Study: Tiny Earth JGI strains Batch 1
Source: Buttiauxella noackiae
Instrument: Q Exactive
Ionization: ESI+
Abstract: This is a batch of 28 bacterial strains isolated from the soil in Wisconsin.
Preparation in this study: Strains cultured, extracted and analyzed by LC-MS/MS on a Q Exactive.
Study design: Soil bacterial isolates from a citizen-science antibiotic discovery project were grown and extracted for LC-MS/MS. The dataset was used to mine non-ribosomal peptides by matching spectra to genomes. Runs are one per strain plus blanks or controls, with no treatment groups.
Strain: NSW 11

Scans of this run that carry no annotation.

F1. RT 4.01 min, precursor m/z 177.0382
(70.0672,243) | (86.0986,88) | (98.9777,999) | (116.9885,216) |
(118.0677,65) | (132.9610,186) | (136.0784,86) | (144.0837,82) |
(146.0629,369) | (149.0264,43) | (150.9718,61) | (158.9996,101) |
(160.0788,87) | (163.0213,84)

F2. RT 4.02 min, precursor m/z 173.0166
(70.0672,222) | (86.0987,78) | (98.9777,999) | (116.9885,195) |
(118.0678,65) | (132.9610,193) | (136.0785,82) | (144.0837,87) |
(146.0630,344) | (149.0264,47) | (150.9719,58) | (158.9997,118) |
(160.0789,92) | (163.0214,83)

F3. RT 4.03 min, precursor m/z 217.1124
(70.0673,752) | (84.0831,137) | (86.0988,228) | (98.9779,400) |
(116.9887,155) | (118.0679,227) | (132.9612,223) | (136.0787,320) |
(141.1053,113) | (144.0839,225) | (146.0632,999) | (150.9720,95) |
(188.0746,474) | (191.9756,133)

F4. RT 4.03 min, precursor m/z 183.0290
(70.0672,323) | (84.0830,46) | (86.0987,109) | (98.9777,999) |
(116.9885,248) | (118.0677,69) | (132.9610,225) | (136.0784,118) |
(144.0837,93) | (146.0629,428) | (150.9718,63) | (158.9996,84) |
(160.0789,76) | (163.0214,96)

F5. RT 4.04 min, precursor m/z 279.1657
(70.0674,999) | (84.0833,288) | (86.0989,244) | (98.0627,108) |
(107.0519,173) | (110.0741,154) | (129.1054,175) | (136.0789,558) |
(141.1055,151) | (155.0851,108) | (197.1694,115) | (225.1649,505) |
(242.1917,362) | (261.1292,492)

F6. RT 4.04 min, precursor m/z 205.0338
(70.0673,667) | (84.0831,106) | (86.0988,206) | (98.9778,773) |
(116.9886,267) | (118.0679,191) | (132.9612,305) | (136.0786,316) |
(144.0839,213) | (146.0631,999) | (150.9720,122) | (163.0216,116) |
(188.0746,619) | (191.9756,167)

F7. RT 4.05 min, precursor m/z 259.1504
(70.0674,999) | (84.0833,259) | (86.0989,268) | (98.0627,92) |
(107.0519,152) | (110.0741,153) | (120.0838,88) | (129.1054,159) |
(136.0789,554) | (141.1055,152) | (155.0851,100) | (197.1694,106) |
(225.1648,511) | (242.1916,374)

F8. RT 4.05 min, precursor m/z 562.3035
(70.0676,999) | (72.0832,79) | (84.0834,231) | (86.0991,137) |
(104.0558,91) | (110.0743,208) | (129.1056,281) | (136.0791,109) |
(147.0800,81) | (229.1603,434) | (242.1921,194) | (244.1351,412) |
(283.1120,133) | (299.0689,96)

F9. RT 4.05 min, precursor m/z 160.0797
(70.0672,165) | (86.0987,55) | (98.9777,999) | (101.0108,36) |
(102.9706,24) | (116.9885,189) | (118.0677,41) | (132.9610,149) |
(136.0785,56) | (144.0837,54) | (146.0630,219) | (149.0264,34) |
(150.9719,28) | (160.0789,57)

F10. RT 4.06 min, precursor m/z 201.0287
(70.0673,762) | (84.0831,115) | (86.0988,235) | (98.9779,999) |
(116.9887,314) | (118.0679,184) | (132.9612,335) | (136.0787,283) |
(144.0839,214) | (146.0631,974) | (150.9721,118) | (163.0216,110) |
(188.0746,613) | (191.9756,153)

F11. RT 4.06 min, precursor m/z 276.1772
(70.0674,999) | (84.0833,260) | (86.0989,214) | (98.0627,101) |
(107.0520,163) | (110.0741,139) | (120.0838,80) | (129.1054,145) |
(136.0789,515) | (141.1055,84) | (155.0851,93) | (225.1649,272) |
(242.1917,181) | (261.1291,374)

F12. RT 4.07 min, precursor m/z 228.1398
(70.0674,999) | (84.0832,188) | (86.0989,303) | (98.9779,270) |
(110.0740,112) | (116.9887,115) | (129.1052,139) | (132.9613,238) |
(136.0788,477) | (141.1054,153) | (146.0633,222) | (188.0748,254) |
(191.9758,152) | (225.1646,433)

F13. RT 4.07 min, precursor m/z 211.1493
(70.0673,682) | (84.0831,120) | (86.0988,217) | (98.9779,687) |
(116.9887,235) | (118.0679,217) | (132.9612,282) | (136.0787,291) |
(144.0839,225) | (146.0632,999) | (150.9721,109) | (163.0217,109) |
(188.0746,527) | (191.9756,141)

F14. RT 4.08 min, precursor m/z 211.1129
(70.0673,727) | (84.0832,117) | (86.0988,217) | (98.9779,681) |
(116.9887,243) | (118.0679,213) | (132.9612,282) | (136.0787,299) |
(144.0840,223) | (146.0632,999) | (150.9721,109) | (163.0217,106) |
(188.0747,531) | (191.9757,128)

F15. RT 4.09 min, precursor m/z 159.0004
(70.0672,152) | (86.0986,53) | (98.9777,999) | (101.0107,37) |
(102.9706,25) | (116.9884,181) | (118.0677,34) | (132.9610,149) |
(136.0784,55) | (144.0836,58) | (146.0629,223) | (149.0263,37) |
(150.9718,33) | (158.9996,137)

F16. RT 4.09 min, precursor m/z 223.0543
(70.0673,783) | (84.0831,122) | (86.0988,207) | (98.9779,285) |
(116.9887,108) | (118.0679,241) | (129.1052,101) | (132.9612,213) |
(136.0787,398) | (144.0839,225) | (146.0631,999) | (150.9721,93) |
(188.0746,571) | (191.9756,135)

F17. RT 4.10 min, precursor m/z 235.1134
(70.0674,999) | (84.0832,172) | (86.0989,255) | (98.9780,109) |
(107.0519,113) | (110.0741,112) | (129.1053,128) | (132.9613,122) |
(136.0788,495) | (146.0633,184) | (155.0850,99) | (188.0749,232) |
(191.9759,102) | (225.1647,169)

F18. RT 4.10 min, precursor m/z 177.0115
(70.0672,265) | (86.0986,81) | (98.9777,999) | (116.9884,268) |
(118.0677,59) | (132.9610,199) | (136.0784,98) | (144.0836,79) |
(146.0629,366) | (149.0263,47) | (150.9718,62) | (158.9996,108) |
(160.0788,61) | (163.0213,83)

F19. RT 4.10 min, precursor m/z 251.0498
(70.0674,999) | (72.0831,81) | (84.0833,198) | (86.0989,240) |
(98.0627,94) | (107.0519,150) | (110.0741,130) | (120.0838,98) |
(129.1053,135) | (136.0789,494) | (141.1055,78) | (155.0851,91) |
(225.1648,110) | (242.1916,89)

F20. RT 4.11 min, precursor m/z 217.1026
(70.0673,747) | (84.0831,114) | (86.0988,201) | (98.9779,347) |
(116.9887,125) | (118.0679,216) | (129.1052,90) | (132.9612,204) |
(136.0787,331) | (144.0839,219) | (146.0632,999) | (150.9721,88) |
(188.0746,521) | (191.9756,128)

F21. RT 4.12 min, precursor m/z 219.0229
(70.0673,781) | (84.0831,118) | (86.0988,207) | (98.9779,287) |
(116.9887,102) | (118.0679,235) | (129.1052,97) | (132.9612,210) |
(136.0787,370) | (144.0839,226) | (146.0632,999) | (150.9721,92) |
(188.0746,509) | (191.9756,125)

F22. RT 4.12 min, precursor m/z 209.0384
(70.0673,650) | (84.0831,96) | (86.0987,183) | (98.9778,641) |
(116.9886,198) | (118.0678,193) | (132.9611,279) | (136.0786,310) |
(144.0838,217) | (146.0630,999) | (150.9720,103) | (163.0215,106) |
(188.0745,579) | (191.9755,144)

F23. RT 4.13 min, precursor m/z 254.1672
(70.0674,999) | (72.0831,99) | (84.0832,203) | (86.0989,224) |
(98.0627,100) | (107.0519,158) | (110.0741,126) | (120.0837,96) |
(129.1053,149) | (130.0682,68) | (136.0788,584) | (155.0851,109) |
(158.0637,76) | (225.1648,71)

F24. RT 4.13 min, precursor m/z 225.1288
(70.0673,999) | (72.0830,118) | (84.0831,162) | (86.0988,262) |
(98.9779,268) | (118.0679,220) | (129.1052,142) | (132.9612,248) |
(136.0787,508) | (144.0840,195) | (146.0632,780) | (155.0848,108) |
(188.0747,420) | (191.9757,130)

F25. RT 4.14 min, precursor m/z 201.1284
(70.0672,652) | (84.0830,95) | (86.0987,199) | (98.9778,884) |
(116.9885,243) | (118.0678,159) | (132.9610,301) | (136.0785,298) |
(144.0838,216) | (146.0630,999) | (150.9719,109) | (163.0214,112) |
(188.0744,637) | (191.9754,157)

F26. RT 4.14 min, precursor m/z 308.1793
(70.0674,999) | (72.0831,148) | (84.0833,395) | (86.0990,209) |
(98.0628,129) | (102.0941,139) | (107.0520,214) | (110.0742,210) |
(120.0838,145) | (129.1054,291) | (136.0789,502) | (259.1500,210) |
(261.1292,243) | (276.1768,135)

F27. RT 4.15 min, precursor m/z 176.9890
(70.0672,248) | (72.0829,42) | (86.0987,72) | (98.9777,999) |
(116.9885,198) | (118.0677,53) | (132.9610,167) | (136.0785,90) |
(144.0837,78) | (146.0630,342) | (150.9719,53) | (158.9996,96) |
(160.0789,50) | (163.0214,73)

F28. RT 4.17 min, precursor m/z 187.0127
(70.0672,409) | (72.0829,67) | (86.0987,125) | (98.9778,999) |
(116.9886,269) | (118.0678,84) | (132.9611,242) | (136.0785,185) |
(144.0838,123) | (146.0630,590) | (150.9719,81) | (158.9997,88) |
(160.0789,74) | (163.0215,108)

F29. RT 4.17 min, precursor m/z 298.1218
(70.0674,999) | (72.0831,121) | (84.0833,258) | (86.0989,155) |
(98.0627,146) | (102.0941,127) | (107.0520,246) | (110.0742,156) |
(120.0838,103) | (129.1054,197) | (136.0789,646) | (155.0852,115) |
(259.1499,101) | (261.1292,398)

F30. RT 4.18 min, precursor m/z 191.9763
(70.0672,467) | (86.0987,145) | (98.9777,999) | (116.9885,210) |
(118.0678,103) | (132.9610,266) | (136.0785,213) | (144.0838,166) |
(146.0630,752) | (150.9719,93) | (160.0789,82) | (163.0214,127) |
(188.0744,564) | (191.9754,117)

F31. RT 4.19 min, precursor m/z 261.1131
(70.0675,999) | (72.0832,125) | (84.0834,194) | (86.0990,219) |
(98.0628,107) | (102.0942,98) | (107.0521,166) | (110.0742,132) |
(120.0839,93) | (129.1055,166) | (136.0791,643) | (155.0853,111) |
(229.1601,61) | (244.1350,64)

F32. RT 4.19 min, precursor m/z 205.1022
(70.0674,589) | (86.0989,168) | (98.9780,639) | (116.9888,231) |
(118.0680,167) | (132.9613,262) | (136.0788,331) | (144.0841,216) |
(146.0633,999) | (150.9722,105) | (163.0218,100) | (188.0748,627) |
(191.9758,147) | (197.1328,106)

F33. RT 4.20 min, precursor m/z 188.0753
(70.0673,431) | (72.0830,74) | (86.0988,142) | (98.9778,999) |
(116.9886,347) | (118.0678,94) | (132.9612,261) | (136.0786,227) |
(144.0839,160) | (146.0631,747) | (150.9720,100) | (163.0216,116) |
(177.0108,100) | (188.0746,680)

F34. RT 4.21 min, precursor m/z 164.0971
(70.0672,181) | (72.0828,39) | (86.0987,58) | (98.9777,999) |
(101.0107,40) | (116.9885,212) | (118.0677,43) | (132.9610,164) |
(136.0784,76) | (144.0836,77) | (146.0629,318) | (149.0263,45) |
(158.9996,128) | (160.0788,40)

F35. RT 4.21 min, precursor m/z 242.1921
(70.0674,999) | (72.0831,129) | (84.0832,156) | (86.0989,232) |
(102.0940,128) | (107.0519,141) | (110.0741,100) | (129.1053,133) |
(132.9614,89) | (136.0789,559) | (141.1055,111) | (146.0634,190) |
(155.0850,105) | (188.0749,208)

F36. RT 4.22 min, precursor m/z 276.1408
(70.0674,999) | (72.0831,103) | (84.0833,195) | (86.0989,171) |
(98.0627,127) | (102.0941,165) | (107.0519,210) | (110.0741,136) |
(120.0838,88) | (129.1053,168) | (136.0789,654) | (155.0851,125) |
(244.1346,90) | (261.1291,568)

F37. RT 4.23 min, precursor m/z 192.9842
(70.0673,516) | (72.0830,93) | (84.0831,72) | (86.0988,154) |
(98.9779,999) | (116.9887,228) | (118.0679,103) | (132.9612,233) |
(136.0786,200) | (144.0839,153) | (146.0631,706) | (150.9720,75) |
(163.0216,96) | (188.0745,494)

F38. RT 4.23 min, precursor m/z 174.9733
(70.0672,252) | (72.0828,56) | (86.0987,76) | (98.9777,999) |
(116.9884,199) | (118.0677,65) | (132.9610,183) | (136.0784,103) |
(144.0837,99) | (146.0629,447) | (149.0263,49) | (150.9718,56) |
(158.9996,109) | (163.0213,85)

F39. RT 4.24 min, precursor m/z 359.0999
(70.0675,999) | (72.0832,176) | (73.0492,91) | (84.0470,87) |
(84.0834,468) | (86.0990,298) | (91.0600,87) | (110.0743,338) |
(129.1055,446) | (136.0791,167) | (147.0800,118) | (229.1601,173) |
(244.1350,316) | (317.0882,83)

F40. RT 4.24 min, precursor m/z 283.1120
(70.0675,999) | (72.0831,89) | (84.0833,186) | (86.0990,162) |
(98.0628,128) | (102.0941,254) | (107.0520,196) | (110.0742,129) |
(120.0838,81) | (129.1054,157) | (136.0789,641) | (155.0852,116) |
(254.1668,76) | (261.1292,434)

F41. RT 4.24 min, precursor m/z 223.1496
(70.0673,654) | (72.0830,103) | (84.0831,93) | (86.0988,163) |
(98.9779,177) | (102.0939,119) | (118.0679,238) | (132.9612,141) |
(136.0787,332) | (141.1053,85) | (144.0839,219) | (146.0632,999) |
(188.0746,505) | (197.1326,81)

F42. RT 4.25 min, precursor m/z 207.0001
(70.0673,640) | (72.0829,113) | (86.0987,174) | (98.9778,667) |
(102.0938,116) | (116.9886,193) | (118.0678,184) | (132.9611,250) |
(136.0786,352) | (144.0838,216) | (146.0630,999) | (188.0744,610) |
(191.9754,128) | (197.1325,126)

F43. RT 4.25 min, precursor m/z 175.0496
(70.0672,250) | (72.0829,54) | (86.0987,75) | (98.9777,999) |
(101.0107,42) | (116.9885,160) | (118.0677,65) | (132.9610,167) |
(136.0785,98) | (144.0837,92) | (146.0629,433) | (150.9718,49) |
(158.9996,92) | (163.0214,78)

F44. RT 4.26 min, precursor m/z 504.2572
(70.0676,999) | (72.0832,111) | (84.0470,75) | (84.0834,370) |
(86.0991,169) | (110.0743,215) | (129.1056,397) | (136.0791,112) |
(147.0800,103) | (203.1077,86) | (229.1602,347) | (244.1351,393) |
(244.1712,72) | (283.1120,79)

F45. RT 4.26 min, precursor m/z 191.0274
(70.0672,430) | (72.0828,86) | (86.0987,125) | (98.9777,999) |
(116.9885,271) | (118.0677,112) | (132.9610,260) | (136.0784,215) |
(144.0837,173) | (146.0629,839) | (150.9718,82) | (158.9996,95) |
(163.0213,117) | (188.0743,621)

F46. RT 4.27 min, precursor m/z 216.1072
(70.0673,711) | (72.0830,124) | (86.0988,191) | (98.9779,331) |
(102.0939,117) | (116.9887,105) | (118.0679,241) | (132.9612,208) |
(136.0787,352) | (141.1053,114) | (144.0839,228) | (146.0631,999) |
(188.0746,481) | (197.1326,109)

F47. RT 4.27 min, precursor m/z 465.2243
(70.0675,999) | (72.0832,120) | (84.0470,88) | (84.0834,393) |
(86.0991,197) | (110.0743,252) | (129.1056,400) | (130.0532,64) |
(136.0791,109) | (147.0800,141) | (203.1076,104) | (229.1602,245) |
(231.1298,58) | (244.1350,380)

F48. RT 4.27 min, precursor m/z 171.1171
(70.0672,233) | (72.0828,52) | (86.0987,64) | (98.9777,999) |
(101.0107,41) | (116.9885,152) | (118.0677,62) | (132.9610,174) |
(136.0784,108) | (141.1050,42) | (144.0836,101) | (146.0629,412) |
(158.9996,128) | (163.0213,74)

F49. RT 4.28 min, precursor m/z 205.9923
(70.0672,549) | (86.0986,155) | (98.9777,544) | (116.9885,135) |
(118.0677,171) | (132.9610,210) | (136.0784,323) | (141.1051,112) |
(144.0837,223) | (146.0629,999) | (147.0662,97) | (188.0743,624) |
(191.9753,114) | (197.1323,127)

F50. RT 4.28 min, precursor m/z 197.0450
(70.0672,530) | (86.0987,167) | (98.9778,852) | (116.9885,193) |
(118.0678,152) | (132.9610,254) | (136.0785,265) | (141.1051,107) |
(144.0837,211) | (146.0630,999) | (147.0663,98) | (163.0214,120) |
(188.0744,686) | (191.9754,121)

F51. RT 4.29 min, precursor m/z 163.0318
(70.0672,163) | (72.0829,36) | (86.0987,55) | (98.9777,999) |
(101.0107,42) | (116.9885,135) | (118.0677,44) | (132.9610,146) |
(136.0785,77) | (141.1051,36) | (144.0837,79) | (146.0630,332) |
(149.0264,35) | (158.9997,127)

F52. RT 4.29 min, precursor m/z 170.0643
(70.0672,211) | (86.0987,69) | (98.9778,999) | (116.9885,157) |
(118.0678,56) | (132.9611,172) | (136.0785,108) | (141.1051,47) |
(144.0838,105) | (146.0630,451) | (150.9719,44) | (158.9997,135) |
(160.0789,46) | (163.0215,80)

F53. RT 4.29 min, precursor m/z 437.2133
(70.0675,999) | (72.0832,109) | (84.0470,103) | (84.0834,393) |
(86.0990,192) | (110.0743,242) | (129.1055,433) | (136.0791,353) |
(147.0800,147) | (203.1076,134) | (215.1442,72) | (229.1601,189) |
(231.1296,59) | (244.1349,365)

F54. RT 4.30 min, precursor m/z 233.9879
(70.0674,999) | (72.0830,124) | (84.0832,136) | (86.0989,261) |
(98.9780,119) | (107.0519,149) | (129.1053,118) | (132.9613,115) |
(136.0788,590) | (141.1054,189) | (146.0633,205) | (188.0748,250) |
(197.1329,134) | (211.1124,130)

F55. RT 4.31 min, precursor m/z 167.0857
(70.0672,212) | (72.0828,41) | (86.0987,60) | (98.9777,999) |
(101.0107,43) | (116.9885,142) | (118.0677,54) | (132.9610,150) |
(136.0784,94) | (141.1051,44) | (144.0837,99) | (146.0629,399) |
(158.9996,99) | (163.0213,61)

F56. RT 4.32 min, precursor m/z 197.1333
(70.0673,627) | (72.0830,94) | (86.0988,177) | (98.9778,893) |
(116.9886,146) | (118.0679,160) | (132.9612,230) | (136.0786,268) |
(141.1052,113) | (144.0839,206) | (146.0631,999) | (163.0216,98) |
(188.0745,619) | (197.1325,116)

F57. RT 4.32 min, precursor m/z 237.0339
(70.0674,999) | (84.0832,147) | (86.0989,261) | (107.0518,169) |
(110.0740,117) | (129.1053,140) | (132.9613,122) | (136.0788,713) |
(141.1054,240) | (146.0633,214) | (155.0850,116) | (188.0748,245) |
(197.1329,111) | (211.1123,155)

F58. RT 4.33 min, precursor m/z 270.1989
(70.0674,999) | (72.0831,70) | (84.0833,152) | (86.0989,167) |
(98.0627,131) | (107.0520,223) | (110.0742,128) | (120.0838,87) |
(129.1054,139) | (136.0789,733) | (155.0851,119) | (244.1347,81) |
(261.1292,555) | (262.1328,86)

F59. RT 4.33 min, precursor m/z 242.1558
(70.0674,999) | (84.0832,154) | (86.0989,261) | (107.0518,174) |
(110.0740,112) | (129.1053,142) | (132.9613,102) | (136.0788,750) |
(141.1054,239) | (146.0633,295) | (155.0850,134) | (158.0636,115) |
(188.0748,351) | (211.1124,181)

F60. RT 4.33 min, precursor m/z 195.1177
(70.0672,548) | (86.0987,153) | (98.9778,951) | (116.9886,190) |
(118.0678,154) | (132.9611,231) | (136.0785,251) | (141.1052,107) |
(144.0838,202) | (146.0630,999) | (147.0663,93) | (163.0215,97) |
(188.0744,690) | (191.9754,98)

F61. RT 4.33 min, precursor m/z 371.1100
(70.0675,999) | (72.0832,142) | (73.0492,87) | (84.0470,91) |
(84.0834,452) | (86.0991,266) | (91.0601,83) | (110.0743,323) |
(129.1055,439) | (136.0791,394) | (147.0800,100) | (203.1076,90) |
(229.1601,197) | (244.1350,289)

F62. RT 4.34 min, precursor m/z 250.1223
(70.0674,999) | (72.0831,88) | (84.0833,151) | (86.0989,247) |
(98.0627,105) | (107.0519,181) | (110.0741,125) | (120.0838,88) |
(129.1054,141) | (136.0789,707) | (141.1055,182) | (155.0851,119) |
(158.0637,100) | (211.1125,125)

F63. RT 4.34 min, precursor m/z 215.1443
(70.0673,515) | (86.0987,125) | (98.9778,282) | (118.0678,206) |
(132.9612,146) | (136.0786,295) | (141.1052,111) | (144.0839,221) |
(146.0631,999) | (147.0664,102) | (188.0745,534) | (191.9755,79) |
(197.1325,99) | (211.1120,97)

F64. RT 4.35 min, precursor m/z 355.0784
(70.0675,999) | (72.0832,150) | (73.0492,80) | (84.0470,97) |
(84.0834,476) | (86.0991,286) | (91.0601,74) | (110.0743,334) |
(129.1055,463) | (136.0791,429) | (147.0800,100) | (215.1442,94) |
(229.1601,147) | (244.1350,294)

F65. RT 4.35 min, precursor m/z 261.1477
(70.0675,999) | (84.0834,161) | (86.0990,218) | (98.0628,113) |
(107.0520,187) | (110.0742,135) | (120.0839,96) | (129.1055,174) |
(136.0790,800) | (141.1056,86) | (155.0853,132) | (211.1128,89) |
(211.1491,82) | (244.1349,115)

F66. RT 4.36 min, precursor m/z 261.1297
(70.0676,999) | (84.0834,164) | (86.0991,237) | (98.0629,115) |
(107.0522,194) | (110.0743,152) | (120.0841,102) | (129.1056,183) |
(136.0791,840) | (155.0854,123) | (211.1129,97) | (211.1493,98) |
(244.1352,131) | (261.1297,850)

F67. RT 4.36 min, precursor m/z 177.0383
(70.0672,249) | (86.0987,71) | (98.9778,999) | (101.0108,43) |
(116.9885,145) | (118.0678,73) | (132.9611,161) | (136.0785,122) |
(141.1052,56) | (144.0838,115) | (146.0630,541) | (147.0663,51) |
(158.9997,100) | (163.0215,73)

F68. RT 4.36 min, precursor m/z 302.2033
(70.0675,999) | (72.0831,75) | (84.0469,48) | (84.0833,178) |
(86.0990,135) | (98.0628,145) | (107.0520,247) | (110.0742,137) |
(120.0838,70) | (129.1054,151) | (136.0789,678) | (155.0852,95) |
(244.1346,62) | (261.1291,248)

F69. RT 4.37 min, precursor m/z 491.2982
(70.0676,999) | (72.0832,89) | (84.0470,80) | (84.0834,300) |
(86.0991,197) | (110.0743,222) | (129.1056,360) | (136.0791,112) |
(147.0800,110) | (203.1077,73) | (205.1024,59) | (229.1603,321) |
(244.1351,447) | (250.1223,64)

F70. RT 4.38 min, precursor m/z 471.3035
(70.0676,999) | (72.0832,113) | (84.0470,86) | (84.0834,349) |
(86.0991,222) | (110.0743,248) | (129.1056,400) | (136.0791,159) |
(147.0801,115) | (156.0806,62) | (215.1443,60) | (229.1603,275) |
(244.1350,421) | (261.1297,59)

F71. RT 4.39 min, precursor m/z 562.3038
(70.0676,999) | (72.0832,71) | (84.0834,183) | (86.0991,110) |
(104.0558,70) | (110.0743,143) | (129.1056,283) | (136.0791,118) |
(147.0801,150) | (205.1023,55) | (229.1603,297) | (244.1351,475) |
(244.1712,67) | (250.1223,88)

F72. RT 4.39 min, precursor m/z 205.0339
(70.0674,411) | (86.0989,104) | (98.9780,436) | (116.9888,141) |
(118.0680,175) | (132.9613,155) | (136.0788,289) | (141.1054,143) |
(144.0840,209) | (146.0633,999) | (147.0666,93) | (188.0748,652) |
(191.9757,86) | (197.1328,112)

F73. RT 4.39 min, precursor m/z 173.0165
(70.0672,249) | (86.0987,66) | (98.9777,999) | (101.0107,42) |
(116.9885,120) | (118.0677,78) | (132.9610,148) | (136.0785,122) |
(141.1051,73) | (144.0837,127) | (146.0629,528) | (147.0662,47) |
(158.9996,100) | (163.0214,63)

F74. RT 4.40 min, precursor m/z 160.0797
(70.0672,174) | (86.0987,44) | (98.9778,999) | (101.0108,37) |
(116.9885,106) | (118.0678,53) | (132.9611,135) | (136.0785,95) |
(139.0895,34) | (141.1051,55) | (144.0838,94) | (146.0630,403) |
(147.0663,40) | (149.0264,32)

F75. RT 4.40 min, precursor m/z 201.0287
(70.0673,538) | (72.0830,76) | (86.0988,140) | (98.9779,602) |
(116.9887,93) | (118.0680,178) | (132.9612,160) | (136.0787,274) |
(141.1053,145) | (144.0840,206) | (146.0632,999) | (147.0665,89) |
(188.0746,572) | (197.1326,81)

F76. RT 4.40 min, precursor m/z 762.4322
(70.0676,947) | (84.0834,263) | (86.0991,223) | (129.1056,549) |
(136.0791,402) | (188.0754,271) | (205.1023,470) | (227.0846,337) |
(239.1561,227) | (240.1402,233) | (250.1223,999) | (264.1382,443) |
(283.1121,198) | (298.1235,248)

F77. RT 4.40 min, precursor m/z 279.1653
(70.0674,999) | (72.0831,90) | (84.0832,183) | (86.0989,181) |
(98.0627,133) | (107.0519,208) | (110.0741,149) | (120.0837,92) |
(129.1053,219) | (136.0788,934) | (155.0851,116) | (211.1489,102) |
(261.1291,540) | (270.1983,105)

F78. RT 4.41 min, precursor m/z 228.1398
(70.0673,999) | (84.0831,141) | (86.0988,265) | (98.9779,255) |
(129.1051,151) | (132.9612,185) | (136.0786,764) | (141.1053,312) |
(144.0839,122) | (146.0631,392) | (188.0746,469) | (191.9756,123) |
(197.1326,185) | (211.1122,215)

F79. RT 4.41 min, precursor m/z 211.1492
(70.0672,366) | (86.0987,93) | (98.9777,320) | (118.0677,194) |
(132.9610,122) | (136.0785,273) | (141.1051,105) | (144.0837,214) |
(146.0629,999) | (147.0662,84) | (170.0634,62) | (188.0743,554) |
(191.9753,61) | (197.1323,98)

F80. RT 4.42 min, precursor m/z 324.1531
(70.0675,999) | (72.0831,220) | (84.0469,104) | (84.0833,480) |
(86.0990,329) | (110.0742,435) | (120.0838,118) | (129.1054,613) |
(136.0790,949) | (181.1014,144) | (215.1441,204) | (229.1599,173) |
(239.1557,98) | (244.1348,239)

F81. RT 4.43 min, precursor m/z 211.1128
(70.0672,399) | (72.0829,58) | (86.0987,101) | (98.9777,327) |
(118.0677,193) | (132.9610,121) | (136.0785,261) | (141.1051,63) |
(144.0837,206) | (146.0629,999) | (147.0662,86) | (170.0634,61) |
(188.0743,539) | (197.1323,97)

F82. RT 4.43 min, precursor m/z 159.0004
(70.0674,173) | (72.0830,33) | (84.0832,26) | (86.0989,60) |
(98.9779,999) | (101.0110,37) | (116.9887,151) | (118.0679,54) |
(132.9612,120) | (136.0787,69) | (144.0839,77) | (146.0632,359) |
(147.0665,31) | (158.9998,91)

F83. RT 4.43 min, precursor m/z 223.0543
(70.0672,425) | (84.0830,54) | (86.0987,97) | (98.9778,122) |
(118.0678,235) | (129.1050,55) | (132.9611,89) | (136.0785,300) |
(144.0838,214) | (146.0630,999) | (147.0663,79) | (170.0635,68) |
(188.0744,513) | (197.1324,80)

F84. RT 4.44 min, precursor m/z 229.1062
(70.0674,999) | (72.0830,128) | (84.0832,127) | (86.0989,223) |
(98.9779,219) | (107.0518,103) | (129.1053,128) | (132.9613,165) |
(136.0787,650) | (141.1054,101) | (144.0840,105) | (146.0633,388) |
(188.0748,473) | (197.1328,218)

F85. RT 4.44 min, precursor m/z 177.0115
(70.0672,276) | (72.0829,49) | (86.0987,78) | (98.9778,999) |
(101.0108,45) | (116.9885,94) | (118.0678,102) | (132.9610,163) |
(136.0785,134) | (144.0837,154) | (146.0630,742) | (147.0663,70) |
(158.9997,93) | (163.0214,65)

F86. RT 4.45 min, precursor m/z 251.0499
(70.0674,999) | (72.0830,87) | (84.0832,162) | (86.0989,241) |
(98.0627,112) | (107.0519,177) | (110.0741,138) | (120.0837,94) |
(129.1053,173) | (136.0788,821) | (155.0850,126) | (181.1013,83) |
(211.1488,118) | (244.1345,83)

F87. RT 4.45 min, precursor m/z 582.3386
(70.0676,999) | (72.0832,73) | (84.0834,213) | (86.0991,129) |
(104.0558,87) | (110.0743,172) | (129.1056,407) | (136.0652,170) |
(136.0790,104) | (147.0801,164) | (188.0753,70) | (205.1022,88) |
(229.1602,271) | (244.1350,492)

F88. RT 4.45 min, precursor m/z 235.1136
(70.0673,999) | (72.0830,119) | (84.0832,135) | (86.0988,238) |
(107.0518,129) | (110.0740,110) | (129.1052,151) | (132.9613,112) |
(136.0787,717) | (144.0840,114) | (146.0632,398) | (155.0849,116) |
(188.0747,471) | (197.1328,169)

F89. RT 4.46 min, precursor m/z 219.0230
(70.0672,379) | (84.0830,49) | (86.0987,90) | (98.9778,143) |
(118.0678,238) | (132.9611,82) | (136.0785,223) | (144.0838,213) |
(146.0629,999) | (147.0663,88) | (170.0635,65) | (188.0743,502) |
(189.0777,51) | (197.1324,81)

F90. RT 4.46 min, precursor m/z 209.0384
(70.0672,320) | (86.0987,75) | (98.9777,266) | (118.0677,176) |
(132.9611,101) | (136.0785,179) | (144.0838,205) | (146.0629,999) |
(147.0662,95) | (170.0634,60) | (188.0743,548) | (189.0777,64) |
(191.9753,48) | (197.1323,83)

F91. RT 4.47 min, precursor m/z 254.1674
(70.0674,999) | (72.0831,83) | (84.0833,156) | (86.0989,234) |
(98.0627,112) | (107.0519,163) | (110.0741,128) | (120.0838,89) |
(129.1054,145) | (136.0789,709) | (155.0851,124) | (158.0637,77) |
(211.1489,120) | (244.1346,75)
